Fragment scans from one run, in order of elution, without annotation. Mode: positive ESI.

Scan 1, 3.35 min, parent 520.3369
Product m/z | 184.0501 | 104.0727 | 520.3380 | 185.0531 | 124.9691 | 105.0755 | 502.3306
Int. | 100 | 24 | 11 | 7 | 6 | 5 | 4

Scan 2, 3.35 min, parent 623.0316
Product m/z | 623.0317 | 540.0038 | 184.0499 | 477.9857 | 558.0150 | 475.9896 | 393.9615 | 455.9817 | 331.9429 | 541.0042 | 413.9684 | 415.9658 | 351.9497 | 289.9288 | 457.9756 | 309.9357 | 291.9232 | 311.9344 | 333.9377 | 494.0043 | 290.9135 | 478.9863 | 373.9522
Int. | 100 | 80 | 41 | 28 | 24 | 20 | 19 | 15 | 14 | 13 | 12 | 10 | 9 | 6 | 5 | 5 | 4 | 4 | 4 | 4 | 4 | 4 | 4

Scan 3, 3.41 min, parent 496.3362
Product m/z | 184.0498 | 185.0527 | 104.0723 | 496.3365 | 124.9683 | 86.0602 | 494.3224 | 135.0867 | 313.2583 | 251.0724 | 69.0315 | 235.1127 | 186.0523 | 221.1976 | 238.2039 | 478.3188
Int. | 100 | 21 | 15 | 12 | 12 | 10 | 7 | 7 | 6 | 5 | 4 | 4 | 4 | 4 | 4 | 4

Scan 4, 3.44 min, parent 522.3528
Product m/z | 184.0498 | 104.0727 | 522.3542 | 124.9689 | 86.0592 | 504.3391 | 258.0952 | 185.0513
Int. | 100 | 22 | 13 | 9 | 5 | 4 | 3 | 3

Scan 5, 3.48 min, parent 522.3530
Product m/z | 184.0505 | 104.0716 | 522.3560 | 185.0522 | 223.0718 | 121.0700 | 86.0611 | 295.1369
Int. | 100 | 28 | 12 | 10 | 8 | 8 | 6 | 6

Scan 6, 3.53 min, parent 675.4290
Product m/z | 184.0497 | 641.2608 | 642.2646 | 581.2387 | 613.2642 | 149.0688 | 404.1888 | 109.0676 | 492.2094 | 549.2118 | 614.2671 | 582.2415 | 253.1170 | 673.2910 | 185.0513 | 563.2280 | 432.1861 | 553.2438 | 493.2126 | 550.2137 | 197.1108 | 554.2496 | 215.1231 | 623.2473 | 431.1721 | 460.1833 | 643.2651 | 405.1975 | 494.2138
Int. | 100 | 43 | 19 | 18 | 18 | 14 | 12 | 12 | 11 | 9 | 9 | 8 | 7 | 7 | 6 | 5 | 5 | 5 | 4 | 4 | 4 | 4 | 4 | 4 | 4 | 4 | 3 | 3 | 3

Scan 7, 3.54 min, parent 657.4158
Product m/z | 184.0502 | 149.0682 | 109.0675 | 147.0511 | 515.3697 | 657.4233 | 195.0919 | 371.2302 | 161.0689 | 197.1086 | 201.1055 | 135.0519 | 565.2571 | 131.0571 | 119.0583 | 155.0606 | 159.0563 | 210.1138 | 594.1614 | 143.0543 | 146.0757 | 427.2610 | 583.2518 | 311.2428 | 157.0764 | 597.3975 | 404.1903 | 174.0818 | 259.1318 | 135.0881 | 307.1921 | 107.0540 | 165.0683 | 242.0985 | 314.1558 | 145.0725
Int. | 100 | 28 | 28 | 22 | 12 | 10 | 7 | 7 | 7 | 6 | 6 | 6 | 6 | 6 | 6 | 5 | 5 | 5 | 5 | 5 | 5 | 5 | 5 | 5 | 5 | 5 | 5 | 5 | 5 | 5 | 5 | 4 | 4 | 4 | 4 | 4

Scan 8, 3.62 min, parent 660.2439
Product m/z | 557.2369 | 525.2108 | 558.2383 | 184.0501 | 559.2405 | 601.2280 | 527.2120 | 602.2370 | 526.2092 | 149.0713 | 133.0708 | 555.2146 | 109.0304 | 543.2790 | 443.1907 | 109.0655 | 565.1981 | 271.1362 | 183.0898 | 657.2799 | 171.0871 | 225.1140 | 603.2421 | 110.0775 | 508.5064 | 615.2451 | 135.0491 | 151.0841 | 239.1376 | 427.2629 | 199.1292 | 555.2758 | 587.2163 | 147.0476 | 119.0553 | 253.1155
Int. | 100 | 55 | 39 | 28 | 21 | 16 | 15 | 15 | 13 | 12 | 8 | 7 | 7 | 7 | 7 | 6 | 6 | 6 | 6 | 6 | 5 | 5 | 5 | 5 | 5 | 5 | 5 | 5 | 5 | 5 | 5 | 5 | 5 | 5 | 4 | 4

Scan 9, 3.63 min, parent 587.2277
Product m/z | 587.2260 | 177.1011 | 483.2118 | 511.2085 | 527.2028 | 207.0812 | 484.2180 | 543.2368 | 512.2058 | 455.2216 | 211.1814 | 285.2284 | 485.2176 | 500.2230 | 263.1501 | 558.0057 | 481.1989 | 178.1074 | 499.1934 | 528.2160 | 457.2379 | 456.2304 | 544.2396 | 482.2043 | 515.2362
Int. | 100 | 26 | 17 | 15 | 12 | 12 | 12 | 12 | 11 | 11 | 8 | 8 | 7 | 7 | 6 | 5 | 5 | 5 | 4 | 4 | 4 | 4 | 4 | 4 | 4

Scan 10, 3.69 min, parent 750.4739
Product m/z | 184.0500 | 587.2271 | 588.2311 | 146.9538 | 569.4565 | 185.0525 | 547.4695 | 589.2396 | 693.4460
Int. | 100 | 32 | 12 | 12 | 6 | 5 | 5 | 5 | 4

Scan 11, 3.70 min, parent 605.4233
Product m/z | 605.4225 | 177.1027 | 547.2668 | 207.0791 | 219.1183 | 264.1544 | 603.4174 | 263.1471 | 87.0083 | 591.2583 | 123.0490 | 377.2577 | 163.0482 | 447.2117
Int. | 100 | 41 | 17 | 17 | 16 | 9 | 7 | 7 | 6 | 5 | 5 | 5 | 5 | 5

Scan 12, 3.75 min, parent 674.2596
Product m/z | 615.2463 | 616.2471 | 617.2440 | 184.0499 | 513.1780 | 557.2425 | 629.2612 | 514.1746 | 671.3036 | 618.2516 | 672.3107 | 558.2440 | 587.2429 | 588.2556 | 589.2593 | 595.2571 | 600.2120 | 469.1836
Int. | 100 | 47 | 24 | 15 | 9 | 9 | 9 | 8 | 7 | 6 | 5 | 5 | 5 | 4 | 4 | 4 | 3 | 3

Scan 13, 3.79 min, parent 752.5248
Product m/z | 184.0490 | 146.9534 | 569.4526 | 547.4705 | 752.5267 | 570.4593 | 693.4484 | 694.4470 | 185.0537 | 548.4764 | 86.0589 | 439.2148 | 124.9692
Int. | 100 | 30 | 17 | 12 | 11 | 8 | 8 | 7 | 7 | 5 | 4 | 4 | 4

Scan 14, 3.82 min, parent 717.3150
Product m/z | 717.3113 | 184.0494 | 715.2975 | 598.2763 | 685.2883 | 625.2651 | 699.3011 | 597.2715 | 555.2554 | 556.2662 | 194.9807 | 700.3043 | 511.2626 | 656.2802 | 582.2403 | 599.2877 | 626.2653 | 512.2737 | 657.2892 | 613.3001 | 583.2532 | 581.2391 | 653.2606 | 581.2663 | 641.2676 | 683.2709 | 575.5066 | 686.2933 | 596.2656 | 615.2834 | 554.2446 | 424.2221 | 642.2653 | 438.2351 | 658.2937 | 614.3040
Int. | 100 | 41 | 40 | 39 | 37 | 30 | 29 | 28 | 19 | 19 | 19 | 18 | 16 | 16 | 16 | 16 | 15 | 14 | 13 | 13 | 13 | 11 | 11 | 11 | 10 | 10 | 9 | 9 | 9 | 8 | 7 | 7 | 7 | 6 | 6 | 6

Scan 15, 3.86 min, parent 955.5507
Product m/z | 645.2193 | 627.2081 | 677.2463 | 572.1903 | 646.2232 | 573.1953 | 555.1861 | 628.2135 | 647.2208 | 678.2487 | 556.1897 | 629.2123 | 574.1932 | 955.5556 | 679.2487 | 648.2250 | 575.1957 | 557.1901 | 513.1730 | 630.2112 | 680.2502 | 514.1771 | 590.2042 | 184.0489
Int. | 100 | 61 | 49 | 48 | 46 | 40 | 40 | 33 | 26 | 22 | 18 | 18 | 17 | 17 | 13 | 8 | 8 | 6 | 4 | 4 | 4 | 4 | 3 | 3

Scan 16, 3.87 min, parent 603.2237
Product m/z | 499.2068 | 498.2011 | 527.2032 | 603.2225 | 528.2072 | 500.2151 | 543.2044 | 488.2176 | 526.1960 | 544.2076 | 529.2110 | 497.1947 | 483.2077 | 482.2010 | 501.2211 | 516.2101 | 471.2105 | 484.1824 | 485.1929 | 517.2134 | 545.2100 | 481.1983 | 548.1968 | 530.1906 | 177.1028 | 455.2171 | 472.2217 | 525.1870 | 512.1791 | 520.2035 | 489.2134 | 560.2386 | 547.2247 | 521.2048 | 444.2328 | 456.2167
Int. | 100 | 100 | 94 | 91 | 37 | 30 | 18 | 14 | 14 | 14 | 12 | 11 | 10 | 10 | 9 | 9 | 8 | 8 | 7 | 6 | 6 | 6 | 6 | 6 | 5 | 5 | 5 | 5 | 4 | 4 | 4 | 4 | 4 | 4 | 4 | 3

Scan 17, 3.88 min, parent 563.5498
Product m/z | 282.2637 | 283.2689 | 265.2350 | 247.2248 | 109.0661 | 561.4004 | 135.0873 | 149.1045 | 128.0799 | 97.0666 | 170.1282 | 111.0486 | 111.0824 | 125.0613 | 95.0482 | 212.1743 | 192.1595 | 267.1071 | 184.1441 | 163.1239 | 181.1358 | 153.1021 | 266.2361 | 137.1040 | 212.9813 | 142.0974 | 181.1021 | 198.1625 | 100.0416 | 310.3025 | 561.3013
Int. | 100 | 30 | 28 | 16 | 13 | 10 | 9 | 9 | 8 | 7 | 7 | 6 | 5 | 5 | 5 | 4 | 4 | 4 | 4 | 4 | 4 | 4 | 4 | 3 | 3 | 3 | 3 | 3 | 3 | 3 | 3

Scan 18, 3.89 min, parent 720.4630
Product m/z | 184.0490 | 185.0516 | 720.4653 | 86.0588
Int. | 100 | 5 | 4 | 3

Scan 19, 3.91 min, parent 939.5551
Product m/z | 629.2243 | 556.1928 | 630.2277 | 631.2261 | 557.1962 | 558.1953 | 661.2509 | 574.2061 | 632.2266 | 939.5536 | 587.2112 | 662.2537 | 575.2126 | 647.2347
Int. | 100 | 54 | 52 | 25 | 24 | 13 | 9 | 8 | 7 | 7 | 6 | 4 | 4 | 3

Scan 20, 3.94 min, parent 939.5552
Product m/z | 629.2255 | 630.2274 | 556.1946 | 557.1967 | 631.2267 | 558.1932 | 661.2489 | 593.2712 | 632.2299 | 574.2078 | 662.2547 | 594.2790 | 939.5591 | 575.2053 | 587.2128 | 559.1944
Int. | 100 | 56 | 55 | 28 | 26 | 12 | 9 | 8 | 7 | 7 | 6 | 6 | 5 | 5 | 5 | 4

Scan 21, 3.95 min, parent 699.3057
Product m/z | 184.0494 | 580.2671 | 669.2977 | 581.2655 | 651.2903 | 579.2552 | 549.2456 | 607.2570 | 667.2794 | 641.2869 | 516.2097 | 612.3001 | 635.2470 | 609.2675 | 610.2813 | 575.2328 | 548.2381 | 553.2388 | 608.2574 | 626.2690 | 595.2562 | 611.2724 | 357.1580 | 557.2124 | 627.2792 | 636.2489 | 652.2616 | 697.3918 | 554.2792 | 620.2353 | 582.2737 | 594.2828 | 550.2173 | 593.2490 | 391.2444 | 670.2992
Int. | 100 | 94 | 88 | 74 | 32 | 31 | 30 | 28 | 27 | 27 | 27 | 24 | 23 | 22 | 20 | 19 | 18 | 18 | 17 | 17 | 17 | 17 | 15 | 15 | 14 | 14 | 13 | 13 | 13 | 13 | 13 | 13 | 12 | 12 | 12 | 12

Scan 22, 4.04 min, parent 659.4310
Product m/z | 613.3019 | 537.2477 | 597.2704 | 625.2653 | 538.2518 | 581.2745 | 598.2748 | 614.3051 | 511.2657 | 553.2788 | 510.2567 | 626.2694 | 582.2769 | 494.2601 | 521.2515 | 539.2579 | 509.2509 | 495.2361 | 522.2563 | 599.2805 | 554.2814 | 512.2688 | 526.2872 | 508.2436 | 555.2590 | 657.2928 | 496.2419 | 570.2816 | 493.2536 | 479.2388 | 583.2590 | 525.2811 | 615.3075 | 566.2498 | 523.2361 | 565.2433
Int. | 100 | 79 | 77 | 66 | 53 | 52 | 50 | 44 | 36 | 34 | 29 | 27 | 24 | 23 | 22 | 21 | 18 | 18 | 17 | 15 | 15 | 14 | 13 | 12 | 12 | 12 | 12 | 10 | 10 | 10 | 10 | 10 | 10 | 8 | 7 | 7

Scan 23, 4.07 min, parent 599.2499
Product m/z | 599.2471 | 512.2397 | 539.2226 | 425.1896 | 221.1359 | 451.2115 | 135.0499 | 313.2013 | 143.0578 | 157.0737 | 540.2293 | 183.0905 | 505.3314 | 541.2338 | 222.1286 | 161.0624 | 245.1097 | 597.3925 | 151.0711 | 283.1635 | 582.2242 | 207.1155 | 341.2132 | 125.0301 | 169.0751 | 203.1237 | 151.0472 | 111.0485 | 263.1637 | 235.1314 | 597.3171 | 135.0863 | 233.1159 | 468.2278 | 484.2375 | 270.1787
Int. | 100 | 69 | 69 | 34 | 32 | 31 | 31 | 27 | 26 | 25 | 25 | 22 | 22 | 22 | 21 | 21 | 21 | 21 | 20 | 20 | 19 | 19 | 19 | 19 | 19 | 18 | 18 | 18 | 18 | 17 | 17 | 17 | 17 | 17 | 17 | 16

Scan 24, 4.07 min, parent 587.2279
Product m/z | 587.2284 | 511.2076 | 527.2058 | 483.2105 | 543.2347 | 585.2704 | 455.2190 | 484.2194 | 525.2438 | 500.2142 | 512.2144 | 544.2369 | 482.2066 | 526.2537 | 485.2241 | 528.2109 | 481.1966 | 499.2130 | 457.2249 | 456.2217 | 209.1110 | 496.1888 | 440.2001 | 545.2387 | 529.2175 | 513.1975 | 510.1980 | 529.2790 | 559.2238 | 467.2304 | 199.1225 | 439.2051 | 487.2095 | 107.0514 | 454.2159 | 121.0695
Int. | 100 | 20 | 18 | 16 | 15 | 14 | 12 | 11 | 10 | 8 | 7 | 6 | 6 | 5 | 5 | 5 | 5 | 5 | 4 | 4 | 3 | 2 | 2 | 2 | 2 | 2 | 2 | 2 | 2 | 2 | 2 | 2 | 2 | 1 | 1 | 1

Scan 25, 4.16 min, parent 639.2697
Product m/z | 566.2838 | 579.2970 | 551.2632 | 567.2943 | 580.3005 | 580.2661 | 621.2728 | 479.2348 | 552.2644 | 283.2484 | 311.2783 | 565.2820 | 607.2630 | 535.2657 | 553.2689 | 465.2260 | 561.2538 | 622.2820 | 437.2391 | 508.2895 | 581.3072 | 492.2418 | 536.2640 | 475.2026 | 493.2512 | 565.2433 | 423.2087 | 534.2574 | 605.2714 | 608.2930 | 593.2619 | 492.2150 | 563.2543 | 451.2084 | 595.2968 | 195.0721
Int. | 100 | 50 | 37 | 36 | 34 | 33 | 33 | 33 | 30 | 22 | 20 | 18 | 16 | 16 | 16 | 12 | 11 | 11 | 11 | 11 | 11 | 10 | 10 | 10 | 10 | 9 | 9 | 9 | 9 | 8 | 8 | 8 | 8 | 7 | 7 | 7

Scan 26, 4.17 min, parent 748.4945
Product m/z | 184.0497 | 146.9538 | 563.4058 | 185.0530 | 569.4479 | 564.4095 | 687.4093 | 693.4449 | 746.4746 | 547.4704 | 748.5005 | 541.4238 | 688.4052
Int. | 100 | 17 | 10 | 9 | 7 | 6 | 6 | 5 | 5 | 4 | 4 | 4 | 3

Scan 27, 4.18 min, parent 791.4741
Product m/z | 791.4759 | 184.0494 | 489.2413 | 543.2919 | 490.2449 | 613.4227 | 544.2977 | 305.1969 | 146.9529 | 185.0526 | 737.4105 | 91.0023 | 133.0702 | 491.2442 | 91.0183 | 492.2474 | 124.9703
Int. | 100 | 28 | 26 | 10 | 8 | 4 | 2 | 2 | 2 | 2 | 1 | 1 | 1 | 1 | 1 | 1 | 1

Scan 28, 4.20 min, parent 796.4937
Product m/z | 184.0499 | 613.4235 | 146.9532 | 614.4252 | 796.4918 | 737.4162 | 738.4207 | 793.4824 | 591.4384 | 185.0518 | 307.2112 | 794.4866 | 615.4273 | 86.0601 | 793.5754 | 792.4707 | 124.9679
Int. | 100 | 53 | 29 | 24 | 18 | 17 | 8 | 8 | 8 | 6 | 5 | 5 | 4 | 4 | 4 | 3 | 3

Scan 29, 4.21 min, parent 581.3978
Product m/z | 581.4009 | 489.3315 | 165.0649 | 221.1315 | 151.0480 | 207.1158 | 157.0741 | 171.0920 | 209.1118 | 183.0938 | 119.0537 | 263.1635 | 159.0910 | 197.1099 | 235.1298 | 147.0529 | 169.0762 | 145.0727 | 207.0973 | 173.1085 | 247.1287 | 143.0556 | 490.3341 | 203.1223 | 273.1474 | 195.0957 | 211.1266 | 223.1329 | 373.2414 | 185.1089 | 249.1435 | 259.1297 | 161.1067 | 285.1675 | 471.3179 | 237.1456
Int. | 100 | 89 | 86 | 80 | 61 | 59 | 59 | 57 | 55 | 52 | 51 | 50 | 49 | 47 | 44 | 43 | 40 | 39 | 39 | 38 | 37 | 37 | 34 | 32 | 31 | 31 | 28 | 28 | 27 | 26 | 26 | 26 | 25 | 25 | 24 | 24

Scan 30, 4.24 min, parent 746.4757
Product m/z | 563.4048 | 146.9539 | 184.0493 | 687.4014 | 746.4764 | 564.4089 | 541.4220 | 688.4041 | 542.4252 | 86.0594 | 433.1671 | 164.9660 | 565.4127 | 689.4088 | 311.2410 | 147.9591
Int. | 100 | 81 | 54 | 49 | 45 | 40 | 34 | 16 | 13 | 10 | 8 | 7 | 6 | 5 | 4 | 3

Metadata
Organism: Pseudo-nitzschia multistriata
Instrument: impact HD
Material: cells (endometabolome)
Title: Pseudo-nitzschia multistriata
